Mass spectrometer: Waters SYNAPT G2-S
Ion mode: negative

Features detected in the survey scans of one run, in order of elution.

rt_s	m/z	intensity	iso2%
148	341.088	2.5e3	-
148	171.102	2.0e3	-
148	257.013	1.8e3	-
148	276.091	1.7e3	-
148	364.963	1.6e3	-
148	177.056	1.4e3	-
148	333.156	1.2e3	-
148	323.026	7.8e2	-
148	380.933	7.7e2	-
148	223.061	6.2e2	-
148	391.161	6.0e2	-
148	192.981	5.4e2	-
148	291.000	4.4e2	-
148	229.108	3.9e2	-
149	139.040	3.4e3	-
149	414.124	1.9e3	-
149	513.108	1.6e3	-
149	389.145	1.0e3	-
149	271.166	1.0e3	-
149	137.024	9.4e2	-
149	429.214	8.6e2	-
149	403.124	7.9e2	-
149	234.081	5.3e2	-
149	318.129	5.0e2	-
149	154.014	3.8e2	-
149	259.118	3.1e2	-
150	336.073	3.8e3	-
150	170.082	3.4e3	-
150	240.124	2.7e3	-
150	625.143	2.4e3	-
150	308.118	2.1e3	-
150	157.086	1.6e3	-
150	228.124	1.4e3	-
150	537.199	1.3e3	-
150	131.036	6.2e2	-
150	445.211	4.8e2	-
150	501.163	4.6e2	-
151	193.035	4.9e3	-
151	456.159	4.7e3	-
151	217.108	4.3e3	-
151	405.213	4.3e3	-
151	113.024	4.2e3	-
151	290.107	3.7e3	-
151	222.077	3.0e3	-
151	371.099	1.8e3	-
151	260.060	1.7e3	-
151	666.093	8.5e2	-
151	244.121	7.9e2	-
151	285.134	6.7e2	-
151	499.089	6.5e2	-
151	429.088	5.5e2	-
151	439.159	5.2e2	-
151	468.190	4.3e2	-
152	103.003	5.2e3	-
152	131.071	3.4e3	-
152	239.092	3.2e3	-
152	229.144	2.7e3	-
152	535.111	2.0e3	-
152	318.102	1.9e3	-
152	691.122	1.8e3	16
152	195.102	1.3e3	-
152	149.024	1.1e3	-
152	677.141	8.5e2	-
152	537.161	8.3e2	-
152	144.045	7.9e2	-
152	453.080	6.6e2	-
152	331.106	5.3e2	-
152	233.971	4.5e2	-
152	346.131	4.5e2	-
152	155.107	4.2e2	-
153	404.196	4.0e3	-
153	371.135	1.8e3	-
153	312.017	1.7e3	-
153	351.069	1.2e3	-
153	517.159	7.8e2	-
153	836.304	7.4e2	-
153	833.289	7.3e2	-
153	301.003	7.3e2	-
153	124.007	7.1e2	-
153	289.166	4.7e2	-
153	405.178	3.7e2	-
153	383.044	3.6e2	-
153	122.036	3.5e2	-
154	595.133	2.0e3	-
154	334.134	1.3e3	-
154	669.206	1.2e3	-
154	208.061	1.1e3	-
154	235.119	7.9e2	-
154	301.040	7.4e2	-
154	288.091	7.2e2	-
154	404.174	6.5e2	-
156	417.142	3.3e3	-
156	292.123	2.4e3	-
156	347.135	2.3e3	-
156	681.133	1.6e3	-
156	399.131	1.4e3	-
156	359.136	1.0e3	-
156	203.083	1.0e3	-
156	373.150	7.1e2	-
157	317.124	3.8e3	-
157	285.171	3.2e3	-
157	294.098	2.8e3	-
157	419.193	2.2e3	-
157	387.131	1.2e3	-
157	373.115	1.0e3	-
157	343.141	1.0e3	-
157	282.990	7.0e2	-
157	336.113	6.3e2	-
157	211.098	3.1e2	-
158	335.125	3.3e3	-
158	516.177	2.5e3	-
158	349.150	1.9e3	-
158	337.151	1.7e3	-
158	590.285	1.4e3	-
158	263.114	1.2e3	-
158	538.162	8.7e2	-
158	369.119	7.8e2	-
158	301.085	5.8e2	-
158	331.139	5.3e2	-
158	180.913	3.4e2	-
159	252.052	4.6e3	-
159	253.051	3.4e3	-
159	264.090	2.9e3	-
159	498.202	2.6e3	-
159	107.050	2.2e3	-
159	201.113	2.1e3	-
159	151.040	1.5e3	-
159	549.034	1.1e3	-
159	423.092	9.8e2	-
159	387.094	8.3e2	-
159	116.050	6.6e2	-
159	372.986	6.1e2	-
159	395.098	6.1e2	-
159	559.077	4.4e2	-
159	655.155	4.3e2	-
159	513.130	4.1e2	-
160	461.108	2.2e3	-
160	378.159	1.9e3	-
160	309.102	1.3e3	-
160	431.193	1.2e3	-
160	497.135	1.1e3	-
160	565.123	1.0e3	-
160	377.184	8.6e2	-
160	477.105	6.1e2	-
160	519.115	4.0e2	-
160	254.104	3.6e2	-
161	397.151	3.9e3	-
161	666.176	3.8e3	-
161	763.142	3.4e3	-
161	228.125	2.3e3	-
161	419.137	1.6e3	-
161	525.164	1.5e3	-
161	453.109	1.1e3	-
161	290.108	1.0e3	-
161	688.252	1.0e3	-
161	245.140	8.6e2	-
161	489.142	7.4e2	-
161	517.102	6.9e2	-
161	483.078	6.2e2	-
161	361.114	6.1e2	-
161	143.071	4.4e2	-
161	230.013	4.3e2	-
161	350.127	3.8e2	-
161	330.102	3.7e2	-
161	358.127	3.1e2	-
162	241.108	5.1e3	-
162	333.155	3.7e3	-
162	171.103	2.7e3	-
162	514.162	1.8e3	-
162	187.097	1.4e3	-
162	609.184	9.2e2	-
162	536.145	9.2e2	-
162	687.154	6.8e2	-
162	247.840	4.7e2	-
162	399.038	3.4e2	-
162	493.102	3.1e2	-
163	293.016	4.2e3	-
163	365.086	3.4e3	-
163	355.104	2.5e3	-
163	129.055	2.3e3	-
163	349.151	1.5e3	-
163	363.163	6.8e2	-
163	315.109	6.2e2	-
163	247.018	4.7e2	-
163	463.089	4.5e2	-
163	541.029	3.2e2	-
164	306.138	5.2e3	-
164	371.136	5.1e3	-
164	206.082	3.2e3	-
164	477.177	1.6e3	-
164	231.125	1.1e3	-
164	164.071	1.0e3	-
164	695.180	6.4e2	-
164	591.289	5.6e2	-
165	334.134	5.2e3	-
165	113.024	4.7e3	-
165	359.135	3.1e3	-
165	320.118	2.6e3	-
165	385.114	2.3e3	-
165	237.080	9.8e2	-
